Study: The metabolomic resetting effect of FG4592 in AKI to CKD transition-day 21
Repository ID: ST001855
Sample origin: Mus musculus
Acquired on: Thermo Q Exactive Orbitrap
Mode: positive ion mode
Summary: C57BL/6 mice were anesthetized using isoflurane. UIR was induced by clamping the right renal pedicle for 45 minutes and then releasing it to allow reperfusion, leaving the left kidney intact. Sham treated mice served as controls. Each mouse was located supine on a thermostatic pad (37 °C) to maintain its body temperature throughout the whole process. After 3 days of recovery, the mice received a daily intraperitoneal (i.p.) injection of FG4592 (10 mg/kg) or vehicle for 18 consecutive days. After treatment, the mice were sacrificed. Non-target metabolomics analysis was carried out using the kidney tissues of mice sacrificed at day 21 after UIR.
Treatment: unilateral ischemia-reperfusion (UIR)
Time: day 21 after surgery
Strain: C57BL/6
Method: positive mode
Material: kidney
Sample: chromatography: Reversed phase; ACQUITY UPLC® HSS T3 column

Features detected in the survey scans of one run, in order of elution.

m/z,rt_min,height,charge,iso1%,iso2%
301.1,4.34,5.8e5,-,-,-
182.1,4.34,4.2e5,-,-,-
135.1,4.34,2.5e5,-,-,-
229.2,4.34,2.3e5,-,-,-
194.1,4.37,7.2e5,-,-,-
144.1,4.37,5.5e5,-,-,-
138.1,4.37,4.6e5,-,-,-
261.1,4.37,3.7e5,-,-,-
120.1,4.37,3.6e5,-,-,-
160.1,4.37,3.2e5,-,-,-
99.0,4.37,2.9e5,-,-,-
287.1,4.37,2.5e5,-,-,-
174.1,4.37,2.5e5,-,-,-
153.0,4.39,9.8e5,-,-,-
127.0,4.42,2.2e6,-,-,-
307.1,4.42,4.1e5,-,-,-
112.1,4.44,2.2e5,-,-,-
171.1,4.47,2.1e6,1,11,-
128.1,4.47,1.2e6,-,-,-
143.0,4.47,1.1e6,-,-,-
187.1,4.47,3.1e5,-,-,-
115.1,4.47,2.5e5,-,-,-
104.1,4.49,1.6e6,1,6,-
102.1,4.49,9.7e5,1,11,-
151.1,4.49,4.9e5,-,-,-
262.2,4.52,1.6e6,1,15,-
130.1,4.52,6.8e5,-,-,-
137.1,4.52,3.8e5,-,-,-
153.1,4.52,3.5e5,-,-,-
140.1,4.52,3.5e5,-,-,-
294.2,4.54,3.7e6,1,15,-
145.0,4.54,2.5e6,-,-,-
123.1,4.54,2.2e6,-,-,-
171.1,4.54,2.1e6,-,-,-
132.1,4.54,4.9e5,1,15,-
152.1,4.54,3.0e5,-,-,-
125.1,4.54,2.3e5,-,-,-
153.0,4.57,1.2e6,1,20,-
126.1,4.57,7.8e5,-,-,-
177.0,4.57,6.8e5,-,-,-
144.1,4.57,6.5e5,-,-,-
129.1,4.57,3.9e5,-,-,-
153.1,4.57,3.7e5,-,-,-
205.1,4.59,2.5e6,-,-,-
127.0,4.59,2.3e6,-,-,-
159.0,4.59,1.7e6,-,-,-
194.1,4.59,7.3e5,-,-,-
99.1,4.59,4.5e5,-,-,-
83.1,4.59,4.1e5,-,-,-
169.1,4.59,2.9e5,-,-,-
152.1,4.59,2.9e5,-,-,-
179.1,4.59,2.1e5,-,-,-
135.9,4.59,2.1e5,-,-,-
276.1,4.62,1.4e6,1,10,-
144.1,4.62,9.4e5,-,-,-
160.0,4.62,8.2e5,-,-,-
114.1,4.62,5.8e5,-,-,-
138.1,4.62,4.8e5,-,-,-
140.0,4.62,3.6e5,-,-,-
202.1,4.62,3.1e5,-,-,-
139.0,4.62,2.4e5,-,-,-
132.0,4.64,5.3e5,-,-,-
99.0,4.64,2.9e5,-,-,-
98.1,4.64,2.6e5,-,-,-
205.1,4.67,2.3e6,1,14,-
237.1,4.67,4.2e5,-,-,-
153.1,4.67,3.8e5,-,-,-
187.1,4.67,2.9e5,-,-,-
348.1,4.67,2.9e5,-,-,-
115.1,4.67,2.7e5,-,-,-
204.1,4.67,2.2e5,-,-,-
113.0,4.69,2.3e6,-,-,-
153.0,4.69,1.1e6,-,-,-
160.0,4.69,7.7e5,-,-,-
166.1,4.69,5.4e5,-,-,-
138.0,4.69,3.1e5,-,-,-
160.1,4.69,2.9e5,-,-,-
125.1,4.69,2.3e5,-,-,-
172.2,4.69,2.2e5,-,-,-
325.2,4.71,9.8e5,-,-,-
301.1,4.71,6.7e5,-,-,-
99.1,4.71,4.3e5,-,-,-
232.1,4.74,1.4e6,-,-,-
158.1,4.74,5.0e5,-,-,-
128.0,4.74,2.9e5,-,-,-
152.1,4.74,2.8e5,-,-,-
136.1,4.76,1.0e6,-,-,-
353.0,4.76,4.8e5,-,-,-
140.1,4.76,3.6e5,-,-,-
160.1,4.76,3.2e5,-,-,-
142.1,4.76,2.5e5,-,-,-
99.0,4.76,2.4e5,-,-,-
113.0,4.79,2.3e6,-,-,-
145.0,4.79,2.3e6,-,-,-
224.1,4.79,1.5e6,1,13,-
115.0,4.79,5.8e5,-,-,-
187.0,4.79,5.1e5,-,-,-
455.1,4.79,5.0e5,-,-,-
133.1,4.79,4.4e5,-,-,-
137.1,4.79,4.2e5,-,-,-
153.1,4.79,3.8e5,-,-,-
138.0,4.79,2.8e5,-,-,-
443.0,4.79,2.7e5,-,-,-
123.1,4.82,2.2e6,-,-,-
171.1,4.82,2.1e6,1,10,-
153.0,4.82,9.8e5,-,-,-
194.1,4.82,8.5e5,-,-,-
160.0,4.82,8.4e5,-,-,-
126.1,4.82,8.3e5,-,-,-
153.1,4.82,6.6e5,-,-,-
114.1,4.82,6.6e5,-,-,-
132.1,4.82,5.1e5,-,-,-
182.1,4.82,3.9e5,-,-,-
112.0,4.82,3.3e5,-,-,-
140.0,4.82,2.9e5,-,-,-
187.1,4.82,2.8e5,-,-,-
139.1,4.82,2.5e5,-,-,-
115.1,4.82,2.3e5,-,-,-
135.1,4.82,2.2e5,-,-,-
362.1,4.84,1.1e6,1,17,-
206.1,4.84,3.5e5,-,-,-
233.1,4.84,3.3e5,-,-,-
128.1,4.87,1.2e6,-,-,-
138.1,4.87,4.8e5,-,-,-
140.1,4.87,3.4e5,-,-,-
127.0,4.89,2.0e6,-,-,-
153.1,4.89,1.3e6,1,13,18
154.0,4.89,7.9e5,1,11,22
234.1,4.89,6.6e5,-,-,-
221.1,4.89,3.2e5,-,-,-
232.1,4.92,2.1e6,1,3,-
264.1,4.92,7.4e5,-,-,-
239.1,4.92,4.1e5,-,-,-
112.0,4.92,4.0e5,-,-,-
399.0,4.92,3.1e5,-,-,-
114.0,4.92,3.0e5,-,-,-
100.1,4.92,2.3e5,-,-,-
168.1,4.92,2.1e5,-,-,-
426.1,4.94,6.4e5,1,18,-
218.1,4.94,6.3e5,-,-,-
156.0,4.94,5.9e5,-,-,-
249.1,4.94,3.7e5,-,-,-
153.1,4.94,3.7e5,-,-,-
290.1,4.94,2.5e5,-,-,-
300.1,4.97,2.9e6,1,9,-
202.1,4.97,1.1e6,1,9,-
132.0,4.97,4.8e5,-,-,-
187.1,4.97,2.6e5,-,-,-
152.1,4.97,2.4e5,-,-,-
378.1,4.99,5.1e5,-,-,-
264.1,5.02,1.5e6,1,10,-
399.1,5.02,7.3e5,-,-,-
140.0,5.02,2.7e5,-,-,-
123.0,5.02,2.2e5,-,-,-
205.1,5.04,2.4e6,-,-,-
116.1,5.04,1.8e6,1,11,-
153.1,5.04,1.4e6,1,15,28
128.1,5.04,1.2e6,-,-,-
84.1,5.04,7.1e5,-,-,-
199.2,5.04,6.9e5,1,19,9
107.0,5.04,6.8e5,-,-,-
114.1,5.04,6.3e5,-,-,-
111.1,5.04,6.2e5,-,-,-
120.1,5.04,5.9e5,-,-,-
246.1,5.04,5.7e5,1,11,-
286.2,5.04,5.0e5,-,-,-
229.2,5.04,4.6e5,-,-,-
129.1,5.04,4.5e5,-,-,-
237.2,5.04,3.8e5,-,-,-
234.1,5.04,3.1e5,-,-,-
160.1,5.04,2.9e5,-,-,-
224.0,5.04,2.8e5,-,-,-
154.0,5.04,2.5e5,-,-,-
162.1,5.04,2.3e5,-,-,-
141.1,5.04,2.2e5,-,-,-
284.1,5.07,2.7e6,-,-,-
247.1,5.07,2.1e6,1,12,-
152.1,5.07,2.0e6,-,-,-
171.1,5.07,2.0e6,-,-,-
104.1,5.07,1.6e6,-,-,-
127.1,5.07,7.6e5,-,-,-
291.1,5.07,4.2e5,-,-,-
221.1,5.07,3.7e5,-,-,-
138.0,5.07,3.3e5,-,-,-
310.2,5.07,3.2e5,-,-,-
88.0,5.07,3.1e5,-,-,-
127.0,5.09,1.9e6,-,-,-
217.1,5.09,7.6e5,-,-,-
166.1,5.09,4.5e5,-,-,-
441.0,5.09,4.0e5,-,-,-
636.1,5.09,3.9e5,-,-,-
187.1,5.09,3.1e5,-,-,-
488.2,5.09,2.1e5,-,-,-
123.1,5.12,1.9e6,-,-,-
194.1,5.12,1.8e6,1,19,-
101.1,5.12,1.7e6,-,-,-
119.1,5.12,3.7e5,-,-,-
206.1,5.12,3.3e5,-,-,-
152.1,5.12,2.6e5,-,-,-
100.1,5.12,2.3e5,-,-,-
142.1,5.12,2.3e5,-,-,-
84.1,5.14,1.1e6,1,7,-
151.1,5.14,4.5e5,-,-,-
153.1,5.14,3.2e5,-,-,-
99.5,5.14,2.8e5,-,-,-
429.1,5.14,2.4e5,-,-,-
185.1,5.14,2.2e5,-,-,-
260.1,5.14,2.2e5,-,-,-
194.1,5.17,2.7e6,1,13,-
98.5,5.17,1.3e6,-,-,-
184.1,5.17,7.1e5,-,-,-
368.1,5.17,5.6e5,-,-,-
129.1,5.17,3.6e5,-,-,-
240.0,5.17,3.0e5,-,-,-
187.1,5.17,2.7e5,-,-,-
272.2,5.17,2.2e5,-,-,-
144.1,5.19,1.0e6,-,-,-
101.1,5.22,1.8e6,-,-,-
128.1,5.22,1.0e6,-,-,-
150.1,5.22,2.9e5,-,-,-
217.2,5.22,2.3e5,-,-,-
169.0,5.22,2.2e5,-,-,-
126.0,5.22,2.1e5,-,-,-
102.1,5.24,1.7e6,-,-,-
399.1,5.24,1.2e6,-,-,-
394.1,5.24,1.1e6,1,16,-
182.1,5.24,4.2e5,-,-,-
194.1,5.27,3.8e6,1,12,-
153.0,5.27,3.0e6,-,-,-
101.1,5.27,1.4e6,-,-,-
298.1,5.27,1.4e6,-,-,-
224.1,5.27,1.1e6,-,-,-
310.2,5.27,5.3e5,-,-,-
353.0,5.27,4.8e5,-,-,-
237.2,5.27,3.7e5,-,-,-
388.2,5.27,2.3e5,-,-,-
174.1,5.27,2.1e5,-,-,-
145.0,5.29,1.6e6,-,-,-
166.1,5.29,1.2e6,-,-,-
478.1,5.29,6.8e5,-,-,-
112.0,5.29,2.5e5,-,-,-
262.2,5.32,2.6e6,1,12,-
123.1,5.32,2.0e6,-,-,-
290.1,5.32,7.7e5,-,-,-
182.1,5.32,4.2e5,-,-,-
129.1,5.32,3.4e5,-,-,-
158.0,5.32,2.8e5,-,-,-
137.1,5.32,2.8e5,-,-,-
232.1,5.34,1.2e6,-,-,-
127.1,5.34,8.8e5,-,-,-
245.1,5.34,8.2e5,-,-,-
307.1,5.34,5.4e5,-,-,-
363.1,5.34,4.6e5,-,-,-
147.0,5.34,3.0e5,-,-,-
160.1,5.34,2.8e5,-,-,-
427.6,5.34,2.4e5,-,-,-
169.1,5.34,2.4e5,-,-,-
160.1,5.34,2.3e5,-,-,-
232.1,5.37,2.5e6,1,14,-
171.1,5.37,1.9e6,-,-,-
128.1,5.37,1.1e6,-,-,-
115.0,5.37,8.4e5,-,-,-
234.1,5.37,8.0e5,1,12,-
382.1,5.37,5.0e5,-,-,-
296.1,5.37,3.8e5,-,-,-
290.1,5.37,3.7e5,-,-,-
281.2,5.37,3.5e5,-,-,-
99.0,5.37,2.2e5,-,-,-
173.0,5.37,2.1e5,-,-,-
102.1,5.40,1.7e6,-,-,-
204.1,5.40,2.9e5,-,-,-
100.1,5.40,2.7e5,-,-,-
307.1,5.40,2.2e5,-,-,-
102.1,5.42,1.8e6,-,-,-
127.0,5.42,1.7e6,1,16,22
116.1,5.42,1.4e6,-,-,-
145.0,5.42,1.4e6,-,-,-
128.1,5.42,9.6e5,-,-,-
137.1,5.42,4.2e5,-,-,-
140.1,5.42,3.3e5,-,-,-
122.1,5.42,3.2e5,-,-,-
169.1,5.42,2.5e5,-,-,-
171.1,5.42,2.2e5,-,-,-
297.0,5.45,2.7e6,-,-,-
310.2,5.45,1.6e6,1,17,-
144.1,5.45,1.1e6,-,-,-
199.2,5.45,5.6e5,1,18,-
158.1,5.45,4.7e5,-,-,-
152.1,5.45,4.2e5,-,-,-
283.1,5.45,3.2e5,-,-,-
100.1,5.45,2.4e5,-,-,-
174.1,5.45,2.3e5,-,-,-
123.1,5.47,1.7e6,1,9,13
151.1,5.47,1.0e6,-,-,-
107.1,5.47,5.5e5,-,-,-
245.2,5.47,4.8e5,-,-,-
223.1,5.47,4.1e5,1,25,-
177.1,5.47,4.1e5,1,22,-
166.1,5.47,4.0e5,-,-,-
283.1,5.47,2.6e5,-,-,-
152.1,5.47,2.1e5,-,-,-
142.1,5.47,2.1e5,-,-,-
285.1,5.50,4.1e6,1,10,-
298.1,5.50,2.9e6,-,-,-
102.1,5.50,2.0e6,-,-,-
150.0,5.50,1.7e6,-,-,-
120.1,5.50,7.6e5,-,-,-
172.1,5.50,4.8e5,-,-,-
99.1,5.50,3.7e5,-,-,-
112.1,5.50,2.4e5,-,-,-
335.0,5.50,2.3e5,-,-,-
166.1,5.52,1.5e6,1,16,-
224.1,5.52,1.4e6,-,-,-
282.1,5.52,7.4e5,-,-,-
138.1,5.52,4.4e5,-,-,-
194.1,5.55,2.4e6,1,13,-
102.1,5.55,1.8e6,-,-,-
326.1,5.55,1.3e6,1,12,-
148.0,5.55,1.3e6,-,-,-
128.1,5.55,8.2e5,-,-,-
126.1,5.55,7.6e5,-,-,-
208.1,5.55,4.9e5,1,19,-
217.1,5.55,4.7e5,1,21,-
297.0,5.55,4.3e5,-,-,-
140.1,5.55,2.8e5,-,-,-
138.0,5.55,2.3e5,-,-,-
251.0,5.58,2.7e6,1,8,6
279.0,5.58,2.3e6,-,-,-
148.0,5.58,1.9e6,-,-,-
101.1,5.58,1.6e6,-,-,-
113.0,5.58,1.5e6,-,-,-
217.2,5.58,1.4e6,1,7,-
223.0,5.58,1.2e6,-,-,-
314.0,5.58,1.1e6,-,-,-
342.1,5.58,1.0e6,-,-,-
593.0,5.58,1.0e6,-,-,-
277.1,5.58,8.2e5,1,11,-
350.9,5.58,6.7e5,-,-,-
335.0,5.58,5.4e5,-,-,-
178.0,5.58,5.3e5,-,-,-
392.0,5.58,4.4e5,-,-,-
647.0,5.58,4.0e5,-,-,-
349.9,5.58,3.9e5,-,-,-
645.9,5.58,3.8e5,-,-,-
615.0,5.58,3.5e5,-,-,-
391.0,5.58,3.0e5,-,-,-
212.1,5.58,2.5e5,-,-,-
215.1,5.58,2.4e5,-,-,-
294.2,5.58,2.2e5,-,-,-
247.1,5.60,3.2e6,1,8,-
263.1,5.60,1.4e6,-,-,-
251.1,5.60,1.0e6,1,22,17
222.1,5.60,7.0e5,-,-,-
138.1,5.60,4.8e5,-,-,-
223.1,5.60,4.6e5,-,-,-
164.1,5.60,4.4e5,1,21,-
140.1,5.60,3.1e5,-,-,-
188.5,5.60,2.8e5,-,-,-
169.1,5.60,2.4e5,-,-,-
194.1,5.63,2.4e6,-,-,-
250.1,5.63,1.7e6,1,12,13
279.1,5.63,1.4e6,-,-,-
166.1,5.63,6.5e5,-,-,-
156.1,5.63,4.2e5,-,-,-
283.1,5.63,2.8e5,-,-,-
298.1,5.65,1.4e6,-,-,-
144.1,5.65,1.1e6,-,-,-
133.1,5.65,3.7e5,-,-,-
130.0,5.65,3.5e5,-,-,-
334.1,5.65,2.7e5,-,-,-
142.1,5.65,2.4e5,-,-,-
152.1,5.65,2.4e5,-,-,-
182.1,5.65,2.3e5,-,-,-
120.1,5.68,3.6e6,-,-,-
279.1,5.68,2.3e6,-,-,-
171.1,5.68,1.9e6,-,-,-
101.1,5.68,1.8e6,-,-,-
363.2,5.68,2.9e5,-,-,-
355.0,5.68,2.3e5,-,-,-
211.1,5.68,2.1e5,-,-,-
280.2,5.70,3.4e6,1,9,-
127.0,5.70,1.8e6,-,-,-
126.1,5.70,7.5e5,-,-,-
249.1,5.70,4.6e5,-,-,-
187.1,5.70,2.8e5,-,-,-
140.1,5.70,2.8e5,-,-,-
188.1,5.70,2.4e5,-,-,-
179.1,5.70,2.3e5,-,-,-
109.0,5.70,2.3e5,-,-,-
163.0,5.70,2.1e5,-,-,-
205.1,5.72,2.0e6,-,-,-
123.1,5.72,1.7e6,-,-,-
462.1,5.72,1.5e6,1,23,-
190.1,5.72,1.0e6,1,14,21
311.1,5.72,8.7e5,-,-,-
209.1,5.72,6.9e5,-,-,-
136.1,5.72,6.8e5,-,-,-
150.1,5.72,5.9e5,-,-,-
278.1,5.72,3.7e5,-,-,-
154.1,5.72,3.4e5,-,-,-
